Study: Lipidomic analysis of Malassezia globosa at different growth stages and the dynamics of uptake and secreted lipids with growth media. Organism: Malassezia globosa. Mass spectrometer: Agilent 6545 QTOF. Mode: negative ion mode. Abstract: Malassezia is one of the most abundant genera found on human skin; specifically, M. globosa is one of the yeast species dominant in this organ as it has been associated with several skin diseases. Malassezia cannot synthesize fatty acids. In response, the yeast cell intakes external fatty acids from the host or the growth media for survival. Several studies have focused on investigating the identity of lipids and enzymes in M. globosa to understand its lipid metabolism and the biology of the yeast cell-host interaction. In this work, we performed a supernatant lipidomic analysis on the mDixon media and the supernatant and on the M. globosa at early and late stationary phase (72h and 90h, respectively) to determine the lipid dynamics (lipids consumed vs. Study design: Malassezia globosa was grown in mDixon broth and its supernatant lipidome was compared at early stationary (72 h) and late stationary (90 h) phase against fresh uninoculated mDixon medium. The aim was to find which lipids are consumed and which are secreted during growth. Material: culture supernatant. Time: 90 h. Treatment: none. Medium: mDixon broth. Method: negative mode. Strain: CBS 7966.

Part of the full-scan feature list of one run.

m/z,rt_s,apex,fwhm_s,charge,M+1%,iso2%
452.297,1074,1.1e3,2,-,-,-
145.049,1074,1.0e3,16,-,-,-
218.031,1075,1.5e3,6,-,-,-
175.021,1075,1.1e3,8,-,-,-
461.330,1075,1.6e3,5,-,-,-
128.002,1075,1.4e3,5,-,-,-
116.928,1076,1.6e3,5,-,-,-
217.014,1076,9.4e2,7,-,-,-
1271.256,1076,1.2e3,5,1,96,-
223.028,1077,1.5e3,8,-,-,-
142.925,1077,1.1e3,21,-,-,-
174.025,1077,1.0e3,9,-,-,-
235.025,1077,1.0e3,3,-,-,-
503.319,1078,1.0e3,6,-,-,-
418.326,1078,9.7e2,25,-,-,-
1273.256,1079,1.1e3,6,-,-,-
145.016,1080,1.0e3,3,-,-,-
201.022,1080,1.4e3,15,-,-,-
123.902,1080,9.2e2,23,-,-,-
102.006,1082,1.2e3,1,-,-,-
112.007,1082,1.4e3,8,-,-,-
207.012,1082,1.0e3,4,-,-,-
665.554,1083,1.2e3,7,-,-,-
249.021,1084,1.2e3,9,-,-,-
501.308,1084,1.0e3,5,-,-,-
149.004,1084,1.6e3,5,-,-,-
278.033,1085,9.6e2,5,-,-,-
461.329,1085,1.5e3,6,-,-,-
175.022,1086,1.4e3,6,-,-,-
297.154,1086,1.0e3,6,-,-,-
490.319,1086,9.2e2,13,-,-,-
248.024,1086,1.1e3,6,-,-,-
686.550,1087,1.9e3,5,1,34,-
559.329,1087,1.6e3,18,-,-,-
162.007,1088,9.8e2,7,-,-,-
177.002,1088,1.0e3,4,-,-,-
684.549,1088,1.2e3,5,-,-,-
783.547,1089,1.3e3,6,-,-,-
175.873,1089,1.1e3,7,-,-,-
754.536,1089,2.4e3,6,-,-,-
247.023,1089,1.1e3,6,-,-,-
248.970,1090,1.6e3,2,-,-,-
216.016,1090,1.0e3,18,-,-,-
173.009,1091,9.9e2,17,-,-,-
154.984,1091,9.6e2,3,-,-,-
805.985,1092,1.2e3,4,-,-,-
415.321,1092,1.5e3,7,-,-,-
174.007,1092,2.4e3,24,-,-,-
462.314,1092,1.2e3,22,1,29,-
247.027,1092,1.0e3,5,-,-,-
513.329,1093,1.5e3,35,-,-,-
148.008,1093,1.1e3,2,-,-,-
461.330,1093,1.1e3,7,-,-,-
505.319,1093,9.3e2,3,-,-,-
297.154,1094,9.4e2,3,-,-,-
186.956,1094,1.1e3,4,-,-,-
113.003,1095,1.8e3,12,-,-,-
177.016,1095,1.2e3,2,-,-,-
1012.878,1096,2.5e3,4,1,37,-
1011.874,1097,2.4e3,7,-,-,-
129.003,1097,1.1e3,6,-,-,-
201.056,1097,9.8e2,17,-,-,-
206.015,1098,1.2e3,8,-,-,-
160.009,1099,1.0e3,6,-,-,-
247.024,1099,1.1e3,10,-,-,-
175.021,1099,1.1e3,4,-,-,-
219.049,1101,1.6e3,12,-,-,-
503.322,1101,1.3e3,7,-,-,-
309.174,1101,9.8e2,7,-,-,-
517.321,1102,1.7e3,31,-,-,-
207.010,1102,1.4e3,8,-,-,-
335.013,1102,1.3e3,3,-,-,-
502.325,1102,9.6e2,14,-,-,-
501.324,1102,9.3e2,7,-,-,-
473.312,1102,1.8e3,47,-,-,-
149.004,1102,1.4e3,4,-,-,-
161.005,1102,1.0e3,5,-,-,-
490.317,1103,9.6e2,13,-,-,-
529.322,1104,1.2e3,10,-,-,-
219.029,1104,1.2e3,7,-,-,-
220.027,1104,9.4e2,7,-,-,-
192.014,1104,1.2e3,6,-,-,-
116.928,1104,1.5e3,6,-,-,-
501.307,1105,9.5e2,13,-,-,-
172.831,1105,1.2e3,3,-,-,-
247.062,1107,1.3e3,12,-,-,-
234.026,1107,1.2e3,2,-,-,-
1463.338,1107,9.5e2,5,1,122,-
235.022,1108,1.5e3,11,-,-,-
145.049,1108,1.1e3,5,-,-,-
223.029,1109,2.2e3,3,-,-,-
313.079,1109,1.9e3,4,-,-,-
461.331,1109,1.1e3,3,-,-,-
116.025,1110,9.2e2,11,-,-,-
415.324,1111,1.1e3,6,-,-,-
240.060,1111,1.1e3,2,-,-,-
168.837,1111,1.0e3,2,-,-,-
174.024,1111,9.3e2,10,-,-,-
490.316,1112,1.2e3,4,-,-,-
249.022,1112,1.1e3,4,-,-,-
257.937,1112,9.9e2,11,-,-,-
139.007,1112,1.7e3,6,-,-,-
220.027,1112,9.2e2,7,-,-,-
104.997,1113,2.1e3,35,-,-,-
248.025,1113,1.2e3,11,-,-,-
248.961,1113,9.6e2,2,-,-,-
132.868,1114,1.5e3,14,-,-,-
429.303,1114,1.6e3,25,-,-,-
177.002,1114,9.2e2,5,-,-,-
490.323,1115,9.0e2,2,-,-,-
558.332,1115,1.3e3,15,-,-,-
104.001,1116,1.6e3,2,-,-,-
202.999,1116,9.5e2,5,-,-,-
501.309,1116,9.3e2,5,-,-,-
461.329,1116,1.2e3,5,-,-,-
246.026,1117,9.7e2,6,-,-,-
173.008,1117,1.0e3,4,-,-,-
205.052,1117,9.2e2,5,-,-,-
490.317,1118,1.4e3,6,-,-,-
148.008,1118,1.1e3,12,-,-,-
112.007,1119,1.6e3,2,-,-,-
201.056,1119,1.1e3,5,-,-,-
123.902,1120,9.4e2,6,-,-,-
251.017,1121,1.0e3,2,-,-,-
490.321,1122,1.1e3,5,-,-,-
557.369,1122,9.0e2,9,-,-,-
413.308,1123,1.0e3,3,-,-,-
220.029,1123,9.9e2,6,-,-,-
461.329,1123,1.1e3,4,-,-,-
415.324,1123,1.2e3,3,-,-,-
235.022,1124,1.0e3,3,-,-,-
233.009,1126,2.0e3,6,-,-,-
543.318,1127,1.0e3,11,1,56,-
187.004,1127,2.4e3,6,-,-,-
186.007,1127,1.5e3,8,-,-,-
1375.321,1128,1.5e3,5,1,121,-
429.270,1128,1.1e3,3,-,-,-
452.296,1128,1.3e3,8,-,-,-
713.623,1128,1.1e3,8,-,-,-
232.013,1128,1.5e3,8,-,-,-
204.997,1129,1.1e3,5,-,-,-
457.300,1129,1.1e3,12,-,-,-
559.313,1131,9.2e2,5,-,-,-
128.998,1131,1.5e3,6,-,-,-
1345.274,1132,1.6e3,4,1,112,101
189.022,1132,1.0e3,8,-,-,-
297.048,1132,9.7e2,6,-,-,-
104.001,1133,9.3e2,10,-,-,-
413.309,1134,9.5e2,12,-,-,-
1028.871,1134,9.8e2,14,-,-,-
1012.877,1136,2.5e3,6,-,-,-
1175.779,1136,1.2e3,29,-,-,-
297.153,1136,1.0e3,6,-,-,-
487.352,1136,1.4e3,3,-,-,-
559.315,1136,9.9e2,4,-,-,-
149.005,1136,9.8e2,3,-,-,-
1013.880,1136,9.1e2,7,-,-,-
529.322,1137,1.1e3,2,-,-,-
175.021,1137,9.5e2,13,-,-,-
219.028,1137,1.2e3,17,-,-,-
761.602,1137,1.0e3,4,-,-,-
202.001,1137,1.1e3,5,-,-,-
593.131,1139,1.0e3,4,-,-,-
118.997,1139,1.3e3,6,-,-,-
825.629,1139,1.0e3,22,-,-,-
474.313,1140,9.2e2,21,-,-,-
202.019,1140,2.1e3,11,-,-,-
607.460,1141,1.1e3,5,-,-,-
452.295,1141,1.1e3,3,-,-,-
490.319,1142,1.2e3,5,-,-,-
157.014,1144,1.8e3,8,-,-,-
1217.134,1144,1.1e3,5,1,95,80
177.016,1144,1.1e3,5,-,-,-
132.013,1145,1.4e3,4,-,-,-
262.038,1145,1.0e3,7,-,-,-
139.007,1146,1.4e3,5,-,-,-
255.234,1146,1.0e3,9,-,-,-
163.003,1147,1.7e3,1,-,-,-
247.024,1147,1.0e3,8,-,-,-
459.316,1147,1.7e3,44,-,-,-
501.313,1147,1.1e3,3,-,-,-
418.325,1148,1.5e3,9,-,-,-
234.026,1148,1.4e3,3,-,-,-
186.956,1148,1.0e3,2,-,-,-
173.007,1148,9.9e2,10,-,-,-
559.328,1148,9.6e2,15,-,-,-
218.031,1149,1.3e3,9,-,-,-
490.321,1149,9.1e2,2,-,-,-
680.623,1149,1.3e3,5,-,-,-
145.016,1149,9.1e2,3,-,-,-
146.012,1150,1.8e3,2,-,-,-
1310.124,1151,1.4e3,5,-,-,-
248.024,1151,1.1e3,9,-,-,-
174.007,1151,1.7e3,11,-,-,-
217.035,1151,9.6e2,6,-,-,-
218.928,1152,1.5e3,16,-,-,-
1311.129,1152,1.1e3,8,1,62,-
313.079,1153,2.0e3,5,-,-,-
240.060,1153,1.2e3,3,-,-,-
149.005,1154,1.0e3,7,-,-,-
